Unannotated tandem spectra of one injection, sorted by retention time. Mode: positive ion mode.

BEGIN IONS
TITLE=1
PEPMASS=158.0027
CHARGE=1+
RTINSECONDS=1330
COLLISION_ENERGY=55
53.0395 4
55.9352 91
60.9871 4
71.9300 12
72.9378 45
78.9976 33
88.9690 5
89.9403 9
90.9480 17
97.0079 100
106.9921 19
107.9506 9
113.9638 5
125.0024 48
125.9609 5
128.9507 22
135.9454 7
146.9608 13
END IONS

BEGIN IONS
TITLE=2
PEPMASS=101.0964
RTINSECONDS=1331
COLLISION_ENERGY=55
55.9473 77
91.3020 100
END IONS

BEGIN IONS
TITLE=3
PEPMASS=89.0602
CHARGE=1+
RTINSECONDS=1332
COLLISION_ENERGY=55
53.3018 84
61.3366 100
63.9847 88
70.1799 100
78.2912 100
END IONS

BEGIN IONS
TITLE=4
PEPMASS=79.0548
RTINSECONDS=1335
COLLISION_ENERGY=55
55.3987 100
61.5588 92
61.5621 98
END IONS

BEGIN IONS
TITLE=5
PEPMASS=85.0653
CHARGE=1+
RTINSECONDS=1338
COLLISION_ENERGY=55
53.3747 80
57.3513 76
57.5152 85
73.0906 100
END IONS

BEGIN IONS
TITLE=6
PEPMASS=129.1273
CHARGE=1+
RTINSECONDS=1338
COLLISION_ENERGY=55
57.9295 100
90.8464 99
END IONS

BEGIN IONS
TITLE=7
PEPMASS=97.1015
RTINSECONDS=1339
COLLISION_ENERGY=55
55.4042 83
66.8168 74
78.8919 100
END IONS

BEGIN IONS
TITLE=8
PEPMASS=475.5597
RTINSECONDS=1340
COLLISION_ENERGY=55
77.9130 77
79.0334 92
133.9342 94
332.0188 100
END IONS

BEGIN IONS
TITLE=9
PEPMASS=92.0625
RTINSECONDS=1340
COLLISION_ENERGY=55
68.3900 96
82.0821 100
END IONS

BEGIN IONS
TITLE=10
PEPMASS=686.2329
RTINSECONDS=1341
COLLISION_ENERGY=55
51.5680 88
52.1553 84
56.2741 84
57.3217 93
61.1926 80
62.9432 85
67.0996 93
81.2541 95
86.8834 100
END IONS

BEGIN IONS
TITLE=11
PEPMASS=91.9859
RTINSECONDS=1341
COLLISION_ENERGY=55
59.1540 100
76.1528 73
END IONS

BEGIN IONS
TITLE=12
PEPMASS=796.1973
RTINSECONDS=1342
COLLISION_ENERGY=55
79.0780 80
84.8668 76
137.0071 88
140.9763 90
527.7983 97
585.2876 100
END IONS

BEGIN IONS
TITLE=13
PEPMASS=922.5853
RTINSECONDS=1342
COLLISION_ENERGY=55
105.9557 77
109.1447 85
247.2137 86
389.0534 90
411.9978 100
480.3328 92
623.4103 94
END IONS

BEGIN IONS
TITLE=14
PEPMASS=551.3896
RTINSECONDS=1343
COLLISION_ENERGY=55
59.9312 73
120.9464 71
319.7072 100
359.0322 77
471.9564 93
493.2770 87
END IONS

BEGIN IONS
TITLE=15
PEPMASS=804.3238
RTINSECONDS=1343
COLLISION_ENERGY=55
89.9639 91
144.0878 81
152.9487 91
329.1433 100
536.6718 94
END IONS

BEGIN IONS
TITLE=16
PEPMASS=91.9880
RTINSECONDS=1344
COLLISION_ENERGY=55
69.6324 100
END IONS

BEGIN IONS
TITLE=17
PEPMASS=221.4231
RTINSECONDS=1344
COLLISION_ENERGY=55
60.8972 80
116.9165 94
124.8846 100
204.9306 91
END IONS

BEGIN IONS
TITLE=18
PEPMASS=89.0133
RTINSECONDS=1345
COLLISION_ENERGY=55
51.9728 92
53.7013 100
57.9856 94
62.1568 97
END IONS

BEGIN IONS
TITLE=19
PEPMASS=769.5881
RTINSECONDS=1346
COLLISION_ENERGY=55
69.9403 79
83.1051 87
87.0143 84
320.3444 93
388.7228 95
561.0425 100
656.9776 97
END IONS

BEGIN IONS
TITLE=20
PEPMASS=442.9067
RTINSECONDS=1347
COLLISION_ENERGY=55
73.0328 77
78.8756 79
79.9342 100
83.0164 90
87.0868 77
109.9934 85
112.8757 91
117.8509 80
END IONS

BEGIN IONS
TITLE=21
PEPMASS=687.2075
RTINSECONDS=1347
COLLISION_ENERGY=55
53.7658 69
56.1339 77
56.6673 70
59.4939 68
61.6599 79
86.2151 84
189.7568 88
262.8194 100
END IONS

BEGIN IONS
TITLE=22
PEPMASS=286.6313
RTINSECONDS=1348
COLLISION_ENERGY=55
55.9281 93
71.1034 92
86.0289 96
91.0975 98
92.9180 94
107.1047 100
110.8917 91
115.0728 97
132.9340 91
164.1003 94
212.9767 91
223.2553 92
237.1228 96
262.9673 97
270.2395 93
273.1164 100
278.7375 100
281.2531 90
END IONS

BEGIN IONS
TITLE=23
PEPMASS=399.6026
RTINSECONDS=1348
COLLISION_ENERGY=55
56.4528 59
56.6690 54
56.8356 61
59.2889 58
62.7161 82
74.3362 100
148.3759 79
179.9002 79
259.2821 68
386.3843 74
END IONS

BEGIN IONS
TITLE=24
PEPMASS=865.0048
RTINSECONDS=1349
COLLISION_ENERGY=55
60.4583 72
96.6471 85
125.6118 100
192.2032 78
548.8455 92
END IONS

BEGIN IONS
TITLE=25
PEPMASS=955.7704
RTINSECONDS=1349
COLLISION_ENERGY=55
78.9152 90
85.2275 81
283.6090 100
END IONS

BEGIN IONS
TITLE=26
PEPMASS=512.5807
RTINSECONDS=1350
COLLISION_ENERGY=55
50.4886 75
50.7534 68
63.7764 79
63.7870 87
77.4714 83
277.6169 92
283.1239 84
428.8978 100
END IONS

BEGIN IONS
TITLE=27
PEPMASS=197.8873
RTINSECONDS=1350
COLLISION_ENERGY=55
57.0003 89
65.5475 79
102.4511 92
115.5678 86
152.4433 100
END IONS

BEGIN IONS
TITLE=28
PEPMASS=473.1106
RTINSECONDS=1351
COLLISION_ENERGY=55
50.4503 75
52.7390 66
54.1719 73
58.8716 78
64.1308 75
67.3931 80
69.1951 71
74.8630 74
79.0091 76
79.7215 74
92.2485 98
213.8693 90
241.5652 85
292.6432 100
334.1151 86
END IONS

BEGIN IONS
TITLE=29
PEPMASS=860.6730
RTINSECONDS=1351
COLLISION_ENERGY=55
102.1949 74
244.2056 94
548.8655 83
784.8257 100
END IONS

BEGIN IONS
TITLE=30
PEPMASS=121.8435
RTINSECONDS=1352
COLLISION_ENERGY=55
64.7491 100
84.4653 96
90.6062 85
END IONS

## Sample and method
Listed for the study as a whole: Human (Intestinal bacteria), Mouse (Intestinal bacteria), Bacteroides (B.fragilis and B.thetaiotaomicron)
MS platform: Thermo Q-Exactive HF
Preparation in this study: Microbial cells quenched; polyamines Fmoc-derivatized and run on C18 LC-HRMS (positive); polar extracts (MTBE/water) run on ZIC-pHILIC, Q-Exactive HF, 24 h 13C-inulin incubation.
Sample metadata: method: Fmoc-derivatization-LC-HRMS; time: 24 h; treatment: 13C-labelled inulin tracer; material: culture medium supernatant
Study: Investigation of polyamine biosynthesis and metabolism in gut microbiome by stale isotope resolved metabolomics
